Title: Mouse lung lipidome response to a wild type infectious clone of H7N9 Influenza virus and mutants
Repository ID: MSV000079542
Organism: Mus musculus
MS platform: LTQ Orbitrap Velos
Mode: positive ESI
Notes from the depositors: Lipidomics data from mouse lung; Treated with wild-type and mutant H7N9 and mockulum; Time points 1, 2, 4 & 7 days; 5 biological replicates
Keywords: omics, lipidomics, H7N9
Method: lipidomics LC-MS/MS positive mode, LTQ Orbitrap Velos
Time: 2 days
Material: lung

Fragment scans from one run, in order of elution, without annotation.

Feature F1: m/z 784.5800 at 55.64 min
724.5919 1.00 / 725.5261 0.54 / 184.0469 0.34 / 600.5717 0.15 / 723.7021 0.10 / 601.5621 0.08 / 726.2885 0.03 / 599.5696 0.03.

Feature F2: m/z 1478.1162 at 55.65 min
720.6752 1.00 / 760.7449 1.00 / 734.6710 0.94 / 746.6199 0.73 / 745.6381 0.51 / 1421.1844 0.26 / 719.6941 0.25 / 744.7738 0.22 / 917.8907 0.16 / 735.7589 0.16 / 736.6514 0.13 / 1419.8260 0.10 / 943.9210 0.10 / 928.8267 0.08 / 718.6932 0.07 / 774.6490 0.07 / 1126.9336 0.06 / 759.7856 0.06.

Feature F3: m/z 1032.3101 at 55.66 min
505.1810 1.00 / 969.2701 0.93 / 1014.0747 0.63 / 507.2368 0.61 / 432.2521 0.58 / 506.1588 0.54 / 282.0624 0.48 / 430.2929 0.41 / 431.2015 0.40 / 358.1083 0.38 / 355.1423 0.37 / 987.6871 0.33 / 433.0580 0.29 / 344.0459 0.26 / 269.9185 0.26 / 283.2130 0.26 / 997.0374 0.24 / 285.1735 0.24.

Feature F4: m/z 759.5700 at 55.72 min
183.9774 1.00 / 700.5188 0.35 / 185.0108 0.14 / 699.5607 0.07 / 503.1615 0.07 / 504.1815 0.06 / 576.5477 0.04 / 281.0145 0.03 / 430.1530 0.03 / 741.6208 0.02 / 630.9390 0.02 / 618.5671 0.02.

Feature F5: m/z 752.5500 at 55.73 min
611.5581 1.00 / 365.2379 0.26 / 364.2300 0.18 / 734.5920 0.18 / 388.2648 0.15 / 366.2375 0.13 / 391.2674 0.11 / 390.2548 0.10 / 389.2641 0.08 / 392.2919 0.06 / 387.2921 0.06 / 612.2003 0.05 / 362.2545 0.03 / 416.2624 0.03 / 363.2615 0.03.

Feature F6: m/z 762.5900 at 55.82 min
183.9923 1.00 / 185.0059 0.29 / 186.0008 0.11.

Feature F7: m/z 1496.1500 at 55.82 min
761.6262 1.00 / 735.6047 0.93 / 762.6193 0.59 / 734.6115 0.57 / 760.6598 0.53 / 736.6067 0.45 / 775.6508 0.14 / 749.6219 0.13 / 1437.1705 0.12 / 776.6262 0.10 / 774.6591 0.09 / 750.6475 0.08 / 918.7683 0.07 / 748.6630 0.07 / 944.7760 0.06 / 945.7073 0.05 / 919.7896 0.04 / 943.9712 0.03.

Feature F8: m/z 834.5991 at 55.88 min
184.0204 1.00 / 774.5801 0.29 / 775.5380 0.15 / 371.0829 0.05 / 445.1209 0.04 / 650.6627 0.04 / 355.1209 0.04 / 429.0603 0.04 / 816.6318 0.03 / 773.5714 0.03 / 649.5511 0.03 / 651.7073 0.02 / 524.4795 0.02.

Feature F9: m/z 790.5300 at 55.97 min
649.5948 1.00 / 747.5560 0.98 / 605.6273 0.23 / 184.0349 0.09 / 667.5546 0.06 / 731.6106 0.04 / 185.0030 0.03 / 650.4430 0.03 / 748.6160 0.02 / 186.0128 0.02.

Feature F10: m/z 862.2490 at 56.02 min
183.9882 1.00 / 429.0847 0.22 / 445.0929 0.21 / 371.1188 0.18 / 355.0527 0.13 / 341.1281 0.09 / 267.0152 0.09 / 677.5973 0.09 / 843.7589 0.09 / 844.8290 0.08 / 775.6840 0.06 / 185.0808 0.05 / 802.6021 0.05 / 803.5272 0.05 / 281.1026 0.04 / 760.6466 0.03 / 801.4266 0.03 / 519.0522 0.03.

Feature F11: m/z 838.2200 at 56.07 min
184.0229 1.00 / 653.6237 0.55 / 652.6453 0.33 / 373.1096 0.26 / 447.1361 0.25 / 431.1066 0.22 / 185.0374 0.20 / 449.1626 0.17 / 357.1454 0.16 / 448.1466 0.15 / 372.1631 0.15 / 446.1460 0.15 / 371.1035 0.13 / 433.1132 0.11 / 432.1768 0.11 / 343.0066 0.11 / 355.1514 0.10 / 374.2218 0.09.

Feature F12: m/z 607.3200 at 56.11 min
607.3228 1.00 / 280.1185 0.55 / 279.1151 0.44 / 281.1210 0.23 / 223.0520 0.11 / 298.1290 0.10 / 297.1257 0.08 / 495.1978 0.07 / 224.0556 0.07 / 344.0899 0.07 / 241.0627 0.06 / 494.1942 0.06 / 551.2606 0.06 / 242.0659 0.06 / 336.1813 0.05 / 343.0866 0.05 / 362.1006 0.05 / 299.1317 0.05.

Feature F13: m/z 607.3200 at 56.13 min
280.0536 1.00 / 279.0500 0.85 / 551.2906 0.76 / 494.2127 0.64 / 550.2701 0.59 / 495.2093 0.52 / 281.0736 0.37 / 336.1530 0.37 / 298.0871 0.35 / 297.0605 0.34 / 240.9901 0.32 / 241.9763 0.23 / 335.1443 0.22 / 337.1313 0.21 / 222.9757 0.20 / 354.1419 0.20 / 344.0582 0.17 / 493.1871 0.17.

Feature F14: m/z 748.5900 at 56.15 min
184.0305 1.00 / 364.2101 0.54 / 385.2453 0.24 / 730.5482 0.10 / 705.5331 0.09 / 607.5743 0.07 / 650.5660 0.05 / 364.8713 0.03 / 266.2430 0.02.

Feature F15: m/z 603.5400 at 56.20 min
319.2082 1.00 / 263.1624 0.91 / 265.2021 0.79 / 529.5089 0.48 / 267.1938 0.46 / 321.3318 0.21 / 547.5139 0.21 / 245.2293 0.17 / 163.1044 0.17 / 247.2092 0.16 / 249.1619 0.16 / 149.0531 0.15 / 175.0521 0.15 / 135.0267 0.14 / 585.5704 0.13 / 177.0760 0.11 / 137.0363 0.10 / 161.0607 0.09.

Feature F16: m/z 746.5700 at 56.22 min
605.6005 1.00 / 183.9962 1.00 / 703.5232 0.55 / 604.5973 0.12 / 728.6400 0.10 / 603.5802 0.10 / 577.6061 0.09 / 184.9897 0.09 / 386.2925 0.04 / 623.5466 0.04 / 687.5759 0.03 / 622.6532 0.02 / 606.4801 0.02.

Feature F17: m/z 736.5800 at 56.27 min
184.0384 1.00 / 185.0099 0.29 / 186.0156 0.13.

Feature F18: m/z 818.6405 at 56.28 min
760.6256 1.00 / 677.5496 0.32 / 633.6752 0.17 / 183.9697 0.14 / 775.6144 0.05 / 800.7493 0.04 / 759.7264 0.04 / 676.6022 0.03 / 774.7501 0.03 / 445.0980 0.03 / 741.1365 0.03 / 761.6112 0.03 / 355.0219 0.02 / 371.1172 0.02.

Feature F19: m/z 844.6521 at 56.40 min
659.7528 1.00 / 703.6500 0.67 / 826.6860 0.58 / 786.7542 0.24 / 184.0003 0.24 / 785.6018 0.21 / 784.7794 0.15 / 808.6467 0.07 / 658.9900 0.06 / 588.3725 0.05 / 810.3473 0.04 / 788.0931 0.04 / 704.3832 0.04 / 660.8755 0.04 / 661.6776 0.03 / 702.6777 0.03 / 801.6661 0.02 / 560.4938 0.02.

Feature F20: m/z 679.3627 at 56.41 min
184.0732 1.00 / 549.3130 0.18 / 493.2495 0.17 / 185.0769 0.14 / 124.9997 0.09 / 95.0858 0.07 / 437.1857 0.06 / 310.1619 0.03 / 288.3452 0.03 / 414.8334 0.03 / 564.0573 0.03 / 328.8760 0.03 / 253.8576 0.03 / 163.8573 0.03 / 95.0011 0.03.

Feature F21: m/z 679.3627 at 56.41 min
661.4646 1.00 / 623.5121 0.38 / 633.6194 0.38 / 634.6371 0.37 / 184.0494 0.31 / 660.6908 0.16 / 662.7079 0.12 / 605.3328 0.12 / 567.3692 0.07 / 339.3852 0.07 / 607.4987 0.07 / 616.7534 0.07 / 581.4895 0.06 / 620.4965 0.06 / 393.3675 0.05 / 549.9857 0.04 / 662.0649 0.04 / 185.0370 0.04.

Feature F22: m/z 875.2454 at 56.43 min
815.6294 1.00 / 857.6450 0.83 / 856.7369 0.69 / 816.5258 0.57 / 183.9083 0.26 / 221.0833 0.26 / 690.7563 0.25 / 814.9523 0.22 / 689.7842 0.20 / 787.7361 0.18 / 292.1372 0.17 / 691.5159 0.16 / 590.3923 0.14 / 618.3832 0.13 / 692.6161 0.13 / 839.5875 0.10 / 756.5253 0.10 / 830.0431 0.09.

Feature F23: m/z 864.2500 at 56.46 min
782.7272 1.00 / 184.0183 0.79 / 805.5702 0.29 / 447.1575 0.24 / 679.6810 0.22 / 373.1776 0.21 / 428.9952 0.20 / 846.6235 0.20 / 804.6552 0.20 / 371.2340 0.18 / 431.1313 0.17 / 283.2051 0.16 / 355.1285 0.16 / 342.9179 0.15 / 185.0398 0.14 / 266.9611 0.12 / 445.3388 0.11 / 815.3353 0.11.

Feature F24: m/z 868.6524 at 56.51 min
810.6163 1.00 / 683.6093 0.48 / 850.6715 0.14 / 809.7164 0.09 / 564.5568 0.05 / 783.6556 0.04 / 808.4966 0.04 / 183.9950 0.04 / 655.4821 0.02 / 513.2812 0.02 / 540.3879 0.02.

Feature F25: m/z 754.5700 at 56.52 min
390.3089 1.00 / 391.3119 0.78 / 389.3052 0.48 / 571.4688 0.36 / 146.9818 0.33 / 695.4481 0.18 / 365.2641 0.17 / 364.2615 0.15 / 184.0733 0.14 / 549.4844 0.12 / 366.2667 0.09 / 736.5524 0.07 / 266.2836 0.06 / 267.2877 0.06 / 95.0856 0.05 / 613.5668 0.05 / 695.5518 0.05 / 109.1011 0.04.

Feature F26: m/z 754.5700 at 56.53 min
365.2928 1.00 / 364.2835 0.79 / 366.2710 0.53 / 390.3297 0.49 / 391.3241 0.41 / 736.6562 0.39 / 695.5463 0.33 / 613.6331 0.31 / 389.3315 0.24 / 571.5944 0.05 / 735.7361 0.04 / 266.2673 0.03 / 392.2532 0.03 / 694.6010 0.03 / 267.3052 0.03.

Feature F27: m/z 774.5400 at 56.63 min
731.4985 1.00 / 184.0733 0.99 / 164.0083 0.55 / 633.5219 0.40 / 774.5378 0.25 / 120.9663 0.22 / 491.2533 0.18 / 385.2740 0.14 / 611.5396 0.13 / 279.2684 0.11 / 145.9978 0.07 / 386.2436 0.06 / 651.5326 0.05 / 650.5197 0.05 / 390.2768 0.04 / 417.2381 0.03 / 121.1012 0.03 / 95.0857 0.03.

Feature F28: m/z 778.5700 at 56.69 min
393.2805 1.00 / 392.3121 0.72 / 390.2848 0.62 / 394.2597 0.52 / 760.5945 0.50 / 386.2760 0.34 / 387.2592 0.24 / 389.3155 0.24 / 637.5776 0.23 / 385.2614 0.19 / 759.6791 0.08 / 183.9985 0.06 / 391.3296 0.05 / 734.6097 0.04 / 388.2933 0.03 / 735.5266 0.03 / 778.5609 0.02 / 761.4093 0.02.

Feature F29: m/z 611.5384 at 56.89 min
356.0223 1.00 / 279.2197 0.91 / 283.1863 0.82 / 355.0228 0.78 / 593.5690 0.43 / 357.0309 0.42 / 284.1957 0.40 / 311.3364 0.15 / 255.1501 0.14 / 313.1828 0.11 / 277.1955 0.11 / 281.0541 0.10 / 594.4639 0.10 / 312.2700 0.09 / 256.2494 0.09 / 372.0580 0.08 / 578.1960 0.06 / 371.0816 0.06.

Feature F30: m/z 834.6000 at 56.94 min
774.6067 1.00 / 775.5739 0.81 / 184.0141 0.61 / 776.5819 0.31 / 650.5679 0.15 / 651.5708 0.14 / 649.6342 0.12 / 773.6750 0.10 / 355.1477 0.05 / 816.6403 0.04 / 711.5114 0.04 / 371.0799 0.03 / 429.0759 0.03 / 445.1167 0.03 / 747.6229 0.03.

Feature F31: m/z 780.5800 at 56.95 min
184.0735 1.00 / 146.9821 0.20 / 104.1072 0.17 / 390.3096 0.17 / 597.4844 0.15 / 389.3062 0.10 / 391.3128 0.10 / 575.5016 0.07 / 132.1020 0.04 / 293.3046 0.04 / 95.0859 0.03 / 292.3005 0.03 / 392.2839 0.03 / 121.1019 0.03 / 109.1009 0.02.

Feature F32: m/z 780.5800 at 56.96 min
391.3278 1.00 / 390.3314 0.85 / 392.3101 0.43 / 762.6708 0.29 / 389.3836 0.18 / 721.5504 0.14 / 639.6261 0.07 / 394.3434 0.06 / 761.6736 0.06 / 393.2666 0.06 / 395.3527 0.04 / 184.0183 0.04 / 388.3100 0.03 / 597.6248 0.02.

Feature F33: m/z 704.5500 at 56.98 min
365.3072 1.00 / 364.3005 0.70 / 366.2833 0.61 / 686.6379 0.42 / 340.3351 0.29 / 391.3073 0.22 / 341.3294 0.19 / 392.3161 0.16 / 339.3297 0.16 / 390.2983 0.14 / 184.0535 0.13 / 314.2800 0.04 / 313.2791 0.03 / 367.2397 0.02 / 315.3003 0.02 / 563.5167 0.02.

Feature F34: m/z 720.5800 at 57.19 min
184.0281 1.00 / 185.0070 0.25 / 186.0144 0.10 / 480.3578 0.05 / 479.4439 0.05 / 478.3967 0.02.

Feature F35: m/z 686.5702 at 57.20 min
266.2845 1.00 / 267.2879 1.00 / 268.2913 0.15 / 293.3033 0.11 / 292.2999 0.10 / 184.0730 0.05 / 109.1014 0.03 / 95.0857 0.03 / 149.0449 0.03 / 359.0302 0.02 / 225.0432 0.02 / 118.0500 0.02 / 361.0254 0.02.

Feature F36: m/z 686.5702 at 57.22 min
686.5670 1.00 / 266.2254 0.61 / 267.2221 0.56 / 431.0455 0.42 / 429.0862 0.20 / 430.1533 0.17 / 668.5822 0.17 / 669.4594 0.17 / 545.5673 0.14 / 268.2890 0.11 / 313.3231 0.10 / 667.8515 0.09 / 523.5261 0.09 / 293.3332 0.09 / 371.0937 0.08 / 355.0386 0.08 / 641.5765 0.07 / 292.2700 0.06.

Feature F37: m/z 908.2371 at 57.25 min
355.0701 1.00 / 359.0291 0.42 / 285.0096 0.37 / 299.0626 0.29 / 281.0512 0.24 / 341.0186 0.22 / 305.9807 0.22 / 149.0451 0.12 / 223.0638 0.10 / 429.0889 0.09 / 225.0433 0.09 / 184.0732 0.08 / 266.9990 0.04 / 371.1018 0.04 / 502.3300 0.04 / 104.1070 0.03 / 506.3623 0.02 / 167.0562 0.02.

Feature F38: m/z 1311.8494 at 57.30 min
1294.0920 1.00 / 875.6338 0.32 / 928.9808 0.26 / 704.5654 0.26 / 768.5958 0.25 / 898.2444 0.22 / 1124.1108 0.20 / 1099.0940 0.20 / 1108.8995 0.19 / 413.3562 0.19 / 639.6707 0.19 / 760.7307 0.19 / 806.5416 0.19 / 677.5590 0.18 / 786.6342 0.17 / 1251.6980 0.17 / 1038.3969 0.17 / 900.0565 0.17.

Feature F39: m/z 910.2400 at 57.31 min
355.0700 1.00 / 357.0684 0.65 / 285.0095 0.60 / 356.0704 0.49 / 283.0194 0.42 / 281.0514 0.40 / 299.0617 0.39 / 359.0284 0.37 / 341.0176 0.27 / 149.0453 0.23 / 287.0069 0.22 / 360.0306 0.20 / 286.0114 0.20 / 223.0639 0.20 / 184.0731 0.20 / 225.0442 0.19 / 300.0624 0.19 / 361.0255 0.19.

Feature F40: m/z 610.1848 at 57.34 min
355.0706 1.00 / 285.0103 0.31 / 221.0848 0.28 / 299.0625 0.20 / 149.0452 0.17 / 281.0519 0.16 / 239.0954 0.13 / 400.9858 0.12 / 415.0377 0.10 / 418.9965 0.07 / 344.9774 0.05 / 266.9996 0.05 / 167.0558 0.03 / 225.0435 0.03.

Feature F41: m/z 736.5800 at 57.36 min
183.9677 1.00 / 184.9817 0.27 / 186.0003 0.12 / 295.3316 0.02.

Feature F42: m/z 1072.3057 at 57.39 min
1038.1891 1.00 / 355.1455 0.31 / 429.1346 0.29 / 356.0361 0.16 / 430.1260 0.15 / 503.1067 0.11 / 341.0612 0.11 / 504.0984 0.11 / 281.0137 0.11 / 371.1347 0.09 / 445.2015 0.08 / 1037.1255 0.06 / 266.8993 0.06 / 578.1892 0.05 / 1022.3180 0.05 / 446.1953 0.05 / 519.1317 0.05 / 282.1231 0.04.

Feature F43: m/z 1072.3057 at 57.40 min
1037.2904 1.00 / 355.0619 0.53 / 429.1037 0.40 / 503.0513 0.34 / 1036.5862 0.24 / 371.1472 0.17 / 280.9974 0.17 / 341.0685 0.14 / 577.1990 0.11 / 445.1093 0.10 / 267.0241 0.09 / 519.0986 0.06 / 799.2625 0.04 / 1021.3477 0.03 / 1035.7351 0.03 / 325.0621 0.03 / 265.0267 0.02 / 651.1219 0.02.

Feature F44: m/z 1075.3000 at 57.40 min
1040.2260 1.00 / 356.0457 0.17 / 355.0750 0.15 / 429.1589 0.13 / 505.1159 0.10 / 432.2161 0.08 / 281.1516 0.08 / 357.1523 0.08 / 431.1332 0.07 / 430.1603 0.06 / 341.0950 0.06 / 372.1548 0.06 / 358.1146 0.06 / 1038.6760 0.05 / 506.2133 0.05 / 503.2679 0.05 / 267.2072 0.05 / 371.1914 0.04.

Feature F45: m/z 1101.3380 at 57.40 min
355.1348 1.00 / 1039.2845 0.66 / 429.1706 0.56 / 505.1953 0.49 / 356.0891 0.47 / 341.0506 0.45 / 430.2438 0.41 / 357.1800 0.39 / 431.1541 0.39 / 503.0969 0.37 / 281.0949 0.32 / 504.1285 0.31 / 372.0753 0.28 / 371.1559 0.28 / 267.0092 0.20 / 1038.2848 0.19 / 445.1759 0.19 / 447.1740 0.16.

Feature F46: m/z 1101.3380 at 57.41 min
355.0471 1.00 / 429.1729 0.52 / 1038.2997 0.49 / 356.0907 0.44 / 281.0612 0.44 / 503.2146 0.42 / 341.0606 0.32 / 430.1508 0.32 / 504.2328 0.30 / 445.1209 0.27 / 577.3560 0.15 / 371.1636 0.15 / 281.9704 0.15 / 446.2318 0.14 / 342.0223 0.13 / 372.2529 0.11 / 498.4859 0.10 / 249.0840 0.09.

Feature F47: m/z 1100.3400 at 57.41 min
355.0839 1.00 / 429.1134 0.65 / 503.0696 0.41 / 1037.3590 0.36 / 281.0486 0.36 / 371.1208 0.28 / 340.9990 0.26 / 445.1207 0.20 / 325.0055 0.13 / 519.1451 0.12 / 266.9204 0.12 / 577.0438 0.11 / 1036.4333 0.09 / 265.0080 0.05 / 250.9175 0.05 / 503.7102 0.04 / 1021.1595 0.04 / 667.1348 0.03.

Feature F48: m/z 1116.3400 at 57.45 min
612.6603 1.00 / 630.7106 0.76 / 954.7765 0.75 / 792.8459 0.26 / 264.2561 0.26 / 955.4375 0.23 / 791.9127 0.18 / 1081.1631 0.18 / 730.0718 0.17 / 505.4296 0.14 / 881.7268 0.14 / 1038.4009 0.14 / 809.7539 0.14 / 984.9133 0.13 / 1060.9899 0.13 / 1062.7322 0.12 / 924.9027 0.12 / 506.4476 0.12.

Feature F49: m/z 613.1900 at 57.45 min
358.0681 1.00 / 357.0678 1.00 / 356.0707 0.85 / 355.0700 0.45 / 221.0843 0.42 / 149.0449 0.42 / 287.0069 0.42 / 285.0097 0.39 / 286.0099 0.37 / 222.0847 0.30 / 300.0628 0.25 / 223.0808 0.24 / 301.0591 0.23 / 403.9824 0.22 / 288.0071 0.22 / 239.0951 0.21 / 299.0621 0.19 / 283.0486 0.17.

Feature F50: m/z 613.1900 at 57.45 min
357.0707 1.00 / 358.0341 0.70 / 356.1066 0.67 / 355.1283 0.44 / 580.1570 0.09 / 373.0862 0.06 / 596.1543 0.05 / 283.0539 0.04 / 374.0870 0.04 / 282.0469 0.04 / 372.1168 0.04 / 281.0598 0.04 / 221.1020 0.04 / 579.1743 0.03 / 358.7220 0.03 / 222.0803 0.03 / 595.1749 0.03 / 223.0833 0.03.

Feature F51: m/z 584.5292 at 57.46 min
567.5214 1.00 / 549.5027 0.86 / 313.2390 0.69 / 311.2017 0.53 / 285.1873 0.14 / 339.2786 0.13 / 566.7295 0.12.

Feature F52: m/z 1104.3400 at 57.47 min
357.0906 1.00 / 355.0392 0.89 / 505.1420 0.86 / 431.1616 0.81 / 356.0366 0.80 / 1041.2762 0.77 / 429.1282 0.52 / 373.1509 0.47 / 371.1799 0.42 / 430.1782 0.41 / 281.0337 0.41 / 432.1131 0.39 / 358.0016 0.38 / 283.0571 0.36 / 343.0831 0.35 / 447.1320 0.34 / 1040.6168 0.33 / 446.1749 0.30.

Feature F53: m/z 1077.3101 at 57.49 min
1042.2200 1.00 / 357.1585 0.13 / 432.1251 0.11 / 431.1368 0.10 / 355.1405 0.09 / 447.0567 0.08 / 281.0106 0.08 / 448.1277 0.08 / 283.1017 0.07 / 579.1501 0.07 / 504.1806 0.06 / 430.1964 0.06 / 507.1595 0.05 / 359.1429 0.05 / 506.1866 0.05 / 358.1577 0.04 / 505.1308 0.04 / 503.1627 0.04.

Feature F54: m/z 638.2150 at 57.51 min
581.3611 1.00 / 582.2462 0.57 / 620.7665 0.52 / 519.0351 0.50 / 283.2565 0.45 / 355.1464 0.42 / 619.6658 0.41 / 309.3529 0.36 / 621.4448 0.23 / 311.3542 0.23 / 310.3685 0.23 / 593.4359 0.15 / 561.2145 0.11 / 429.1910 0.10 / 305.2506 0.10 / 357.4371 0.10 / 608.0403 0.09 / 282.2071 0.09.

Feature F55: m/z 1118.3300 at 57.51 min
631.7053 1.00 / 630.8397 0.78 / 613.6969 0.55 / 1103.1222 0.37 / 538.3954 0.33 / 956.7870 0.32 / 750.2051 0.32 / 783.4847 0.31 / 400.3638 0.30 / 861.9470 0.29 / 1009.0862 0.29 / 356.1170 0.28 / 490.1792 0.25 / 793.7490 0.24 / 612.6967 0.23 / 1044.5599 0.22 / 326.8950 0.22 / 718.8298 0.20.

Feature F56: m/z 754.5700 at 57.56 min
613.6062 1.00 / 393.3292 0.87 / 392.3787 0.60 / 394.2815 0.50 / 736.6002 0.35 / 362.3342 0.25 / 363.3238 0.15 / 361.3271 0.13 / 365.2991 0.11 / 735.6365 0.10 / 364.2982 0.08 / 695.4980 0.07 / 390.3985 0.06 / 366.2983 0.05 / 391.4566 0.04 / 614.3553 0.04 / 389.4000 0.03.

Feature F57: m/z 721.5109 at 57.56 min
184.0734 1.00 / 185.0770 0.36 / 186.0778 0.35 / 187.0811 0.08 / 146.9820 0.03 / 124.9999 0.03 / 551.3267 0.02.

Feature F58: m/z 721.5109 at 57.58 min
183.9928 1.00 / 663.4194 0.62 / 184.9578 0.39 / 185.9733 0.33 / 677.4667 0.11 / 704.5812 0.11 / 705.5345 0.08 / 187.1056 0.08 / 481.3976 0.06 / 480.4377 0.06 / 581.5089 0.06 / 679.5573 0.05 / 607.4152 0.04 / 664.1886 0.04 / 598.6696 0.03 / 482.3677 0.03 / 659.6646 0.03 / 483.4181 0.03.

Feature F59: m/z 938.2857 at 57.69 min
429.1897 1.00 / 355.1635 0.89 / 903.4755 0.82 / 889.3795 0.77 / 519.2633 0.29 / 281.0335 0.19 / 888.2529 0.17 / 445.2520 0.14 / 371.1487 0.12 / 267.1217 0.12 / 873.2388 0.11 / 902.2887 0.10 / 341.7579 0.08 / 775.6312 0.08 / 269.0096 0.06 / 359.0826 0.06 / 528.7657 0.05 / 686.3463 0.05.

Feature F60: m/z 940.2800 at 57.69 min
905.3604 1.00 / 430.2470 0.94 / 428.9727 0.84 / 891.3088 0.69 / 431.2593 0.53 / 341.1566 0.36 / 357.2401 0.32 / 882.1100 0.19 / 445.2629 0.16 / 238.9173 0.15 / 923.1837 0.15 / 262.2480 0.14 / 579.3401 0.13 / 415.1026 0.12 / 552.5520 0.11 / 282.0435 0.10 / 889.8561 0.10 / 875.2101 0.09.

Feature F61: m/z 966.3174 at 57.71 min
429.0443 1.00 / 355.0909 0.50 / 889.3168 0.41 / 340.9678 0.22 / 371.0608 0.21 / 281.0447 0.15 / 503.1710 0.14 / 445.1816 0.12 / 903.2708 0.10 / 266.8479 0.08 / 888.3217 0.07 / 651.2163 0.07 / 577.2076 0.06 / 948.0197 0.05 / 429.6748 0.05 / 355.9668 0.04 / 902.5078 0.03 / 808.5603 0.03.

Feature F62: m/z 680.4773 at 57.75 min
662.5245 1.00 / 535.5050 0.53 / 663.5918 0.32 / 557.5472 0.32 / 583.4969 0.20 / 539.5214 0.19 / 624.5001 0.18 / 635.6001 0.17 / 617.4758 0.16 / 644.6783 0.13 / 599.6606 0.12 / 561.6486 0.10 / 279.2442 0.07 / 645.6962 0.06 / 634.8581 0.05 / 601.7719 0.05 / 183.9579 0.04 / 608.4739 0.04.

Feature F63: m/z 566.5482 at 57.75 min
184.0738 1.00 / 264.2690 0.93 / 384.7283 0.39 / 117.0068 0.35 / 259.0759 0.33 / 126.1096 0.31 / 443.8222 0.31 / 353.8263 0.27 / 121.0427 0.27.

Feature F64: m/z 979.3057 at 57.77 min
961.9667 1.00 / 961.1899 0.78 / 920.4021 0.51 / 856.5040 0.37 / 611.4709 0.32 / 772.3357 0.29 / 916.0101 0.28 / 723.4541 0.27 / 891.2380 0.26 / 880.9618 0.25 / 933.9769 0.25 / 725.6964 0.24 / 738.6615 0.24 / 901.7803 0.23 / 850.5953 0.23 / 757.7054 0.22 / 673.0150 0.19 / 908.7109 0.18.

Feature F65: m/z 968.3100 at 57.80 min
429.0852 1.00 / 430.1447 0.89 / 891.2200 0.83 / 355.0179 0.75 / 447.1357 0.61 / 431.1225 0.59 / 905.3633 0.36 / 356.1430 0.32 / 357.0946 0.21 / 950.6451 0.19 / 445.1928 0.19 / 504.1660 0.19 / 341.0373 0.19 / 653.0535 0.19 / 446.0858 0.17 / 267.0129 0.15 / 521.0746 0.14 / 372.1093 0.11.

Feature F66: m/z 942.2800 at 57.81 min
893.1720 1.00 / 907.4155 0.92 / 431.3938 0.67 / 923.9214 0.62 / 905.8942 0.59 / 433.3719 0.44 / 343.1230 0.43 / 556.9365 0.39 / 801.5864 0.39 / 880.2151 0.24 / 266.9304 0.22 / 636.2043 0.21 / 429.2074 0.21 / 291.0922 0.21 / 754.5319 0.21 / 547.1088 0.19 / 463.2218 0.19 / 432.2717 0.18.

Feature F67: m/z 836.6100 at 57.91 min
184.0119 1.00 / 651.5957 0.85 / 776.6083 0.55 / 777.5870 0.20 / 652.5710 0.10 / 778.5737 0.09 / 775.5542 0.05 / 653.6101 0.04 / 355.0888 0.02 / 818.6633 0.02 / 341.2139 0.02 / 447.2079 0.02 / 357.0440 0.02.

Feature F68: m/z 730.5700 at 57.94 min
589.6211 1.00 / 392.3110 0.27 / 391.3102 0.24 / 393.3247 0.19 / 712.6119 0.17 / 390.2949 0.16 / 365.2870 0.14 / 394.2998 0.11 / 366.2963 0.10 / 364.2921 0.10 / 340.2902 0.06 / 339.2753 0.06 / 338.2944 0.05 / 341.2866 0.03 / 367.3110 0.03 / 337.2954 0.02 / 184.0388 0.02.

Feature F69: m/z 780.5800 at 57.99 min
639.6228 1.00 / 393.2902 0.21 / 392.3039 0.18 / 394.2883 0.12 / 388.3029 0.10 / 762.6182 0.09 / 391.3035 0.08 / 389.3044 0.07 / 390.3140 0.07 / 387.3022 0.05 / 721.5374 0.04 / 638.7668 0.03 / 611.5752 0.02 / 640.5953 0.02 / 761.6198 0.02 / 419.3241 0.02.

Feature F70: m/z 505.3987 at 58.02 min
487.4886 1.00 / 488.3583 0.26 / 460.4719 0.24 / 447.4250 0.17 / 489.3163 0.16 / 281.0716 0.16 / 469.5479 0.11 / 446.4423 0.09 / 417.1539 0.09 / 283.0876 0.08 / 282.0713 0.07 / 461.4023 0.07 / 351.6532 0.06 / 407.4139 0.06 / 421.4438 0.05 / 405.4418 0.05 / 309.3684 0.05 / 343.1397 0.05.

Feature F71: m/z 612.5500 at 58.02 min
357.0677 1.00 / 355.0700 0.60 / 356.0709 0.38 / 221.0844 0.26 / 149.0447 0.16 / 285.0097 0.14 / 417.0347 0.14 / 299.0622 0.14 / 239.0946 0.13 / 301.0591 0.11 / 223.0810 0.11 / 287.0070 0.10 / 281.0515 0.10 / 264.2686 0.09 / 402.9831 0.09 / 283.0482 0.07 / 222.0853 0.06 / 300.0619 0.05.

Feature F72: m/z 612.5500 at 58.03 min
357.0802 1.00 / 577.5867 1.00 / 355.0630 0.55 / 314.2798 0.47 / 595.5863 0.43 / 356.0735 0.42 / 315.2850 0.34 / 338.2710 0.26 / 313.2654 0.26 / 339.2789 0.21 / 594.8779 0.14 / 579.0051 0.13 / 337.2780 0.12 / 358.0769 0.10 / 264.2400 0.09 / 283.1161 0.09 / 221.1148 0.06 / 373.1363 0.06.

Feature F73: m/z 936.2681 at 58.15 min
445.1319 1.00 / 340.9521 0.98 / 371.1273 0.95 / 355.1064 0.72 / 917.7939 0.64 / 918.6375 0.59 / 281.0776 0.51 / 429.1435 0.39 / 876.6578 0.35 / 875.6503 0.31 / 311.3029 0.29 / 267.0598 0.29 / 819.7079 0.26 / 877.7159 0.25 / 190.9548 0.24 / 283.3192 0.24 / 548.3336 0.22 / 696.4363 0.21.

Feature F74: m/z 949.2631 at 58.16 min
931.8054 1.00 / 931.0029 0.63 / 893.7726 0.58 / 888.6289 0.46 / 787.5453 0.45 / 932.7731 0.39 / 782.0193 0.37 / 767.7795 0.36 / 409.0906 0.35 / 678.6062 0.34 / 824.9065 0.33 / 906.8278 0.28 / 737.7703 0.28 / 889.9897 0.28 / 638.1230 0.27 / 914.4707 0.27 / 719.7677 0.27 / 825.9263 0.26.
